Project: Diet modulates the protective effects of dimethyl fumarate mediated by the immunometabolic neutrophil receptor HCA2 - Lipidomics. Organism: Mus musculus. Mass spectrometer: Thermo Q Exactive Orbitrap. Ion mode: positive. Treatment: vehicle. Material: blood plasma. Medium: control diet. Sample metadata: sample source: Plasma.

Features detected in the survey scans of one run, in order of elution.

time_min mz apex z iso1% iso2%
12.17 669.5463 8.8e5 1 53 -
12.17 851.6334 7.4e5 - - -
12.17 599.5042 7.3e5 1 37 -
12.17 792.5532 5.7e5 1 54 -
12.17 1385.0964 5.3e5 1 86 -
12.17 631.5664 4.8e5 - - -
12.17 746.5149 3.1e5 - - -
12.17 872.6137 2.9e5 - - -
12.21 639.4968 8.5e6 1 42 10
12.21 691.5284 4.7e6 1 47 13
12.21 637.5561 4.3e6 1 51 11
12.21 800.5598 4.2e6 1 47 14
12.21 770.5703 2.5e6 1 56 -
12.21 822.5395 2.4e6 1 50 -
12.21 702.5446 1.8e6 1 42 -
12.21 890.5266 1.1e6 - - -
12.21 629.5512 1.0e6 1 49 -
12.21 958.5147 8.3e5 - - -
12.21 1451.1069 6.5e5 1 107 -
12.21 655.4702 4.8e5 - - -
12.21 724.5272 4.7e5 1 45 -
12.21 707.5025 3.6e5 - - -
12.21 1425.0914 3.0e5 1 72 -
12.21 1634.1441 2.9e5 1 93 -
12.21 1335.0773 2.7e5 1 80 -
12.21 1524.1732 2.7e5 - - -
12.21 805.5558 2.6e5 - - -
12.21 1401.0911 2.5e5 - - -
12.21 857.5853 2.3e5 - - -
12.21 313.2734 2.3e5 - - -
12.21 693.5657 2.3e5 - - -
12.21 1613.1627 2.2e5 - - -
12.26 589.4807 6.7e6 1 39 8
12.26 681.4856 2.0e6 1 46 17
12.26 844.6190 2.0e6 1 53 -
12.26 549.4881 1.4e6 1 39 -
12.26 589.5558 1.2e6 1 35 -
12.26 1232.0036 1.0e6 - - -
12.26 1477.1226 7.4e5 1 107 36
12.26 1411.1115 7.2e5 1 105 51
12.26 584.5256 6.6e5 - - -
12.26 1437.1267 3.3e5 1 81 108
12.32 660.5570 8.8e6 1 45 10
12.32 822.6362 7.9e6 1 58 -
12.32 890.5860 4.3e6 - - -
12.32 643.5303 3.4e6 1 50 11
12.32 958.6901 2.8e6 1 58 -
12.32 1465.1223 2.4e6 1 115 -
12.32 625.5197 2.1e6 1 46 -
12.32 792.5887 1.4e6 1 61 -
12.32 728.5599 1.2e6 1 37 -
12.32 1578.1852 8.7e5 1 87 -
12.32 1308.0356 8.7e5 1 95 -
12.32 339.2891 6.9e5 - - -
12.32 1462.1304 6.7e5 - - -
12.32 886.5907 6.5e5 1 48 -
12.32 1389.0923 5.7e5 - - -
12.32 907.5741 5.3e5 - - -
12.32 1503.1363 5.1e5 - - -
12.32 980.6717 4.2e5 - - -
12.32 1026.5619 3.4e5 1 54 -
12.32 1094.5492 2.4e5 - - -
12.37 770.6059 8.6e6 1 44 -
12.37 984.7055 3.0e6 1 60 21
12.37 1258.0201 1.1e6 1 102 -
12.37 605.5503 1.0e6 1 44 -
12.37 801.6977 7.9e5 - - -
12.37 1279.8249 7.9e5 - - -
12.37 958.5732 6.7e5 - - -
12.37 839.5713 6.5e5 1 34 -
12.37 1182.9919 5.5e5 - - -
12.37 1006.6873 5.5e5 - - -
12.37 1151.7081 5.2e5 - - -
12.37 1916.6847 4.8e5 2 133 -
12.37 801.7190 3.0e5 - - -
12.37 1402.0952 2.9e5 - - -
12.37 1564.1677 2.8e5 1 117 -
12.37 361.2733 2.7e5 - - -
12.43 774.5417 3.6e6 1 51 15
12.43 611.5415 2.8e6 1 36 -
12.43 1415.1053 2.5e6 1 79 39
12.43 1526.8663 1.9e6 1 110 45
12.43 1464.8947 1.5e6 1 86 62
12.43 1552.1700 1.4e6 1 108 60
12.43 1209.0065 1.2e6 - - -
12.43 1174.7364 9.4e5 2 106 -
12.43 1527.3703 8.6e5 2 246 -
12.43 1574.1504 8.5e5 1 92 -
12.43 1596.1318 8.2e5 1 105 -
12.43 1601.2347 7.9e5 - - -
12.43 1515.8763 6.9e5 2 185 -
12.43 2236.4695 6.6e5 - - -
12.43 1905.6912 6.4e5 - - -
12.43 1622.2123 6.2e5 1 107 -
12.43 1453.1181 5.9e5 1 61 -
12.43 1590.1844 5.1e5 - - -
12.43 1427.1033 5.1e5 - - -
12.43 890.6601 5.0e5 - - -
12.43 1638.2456 4.6e5 1 88 -
12.43 1163.7474 4.5e5 2 107 -
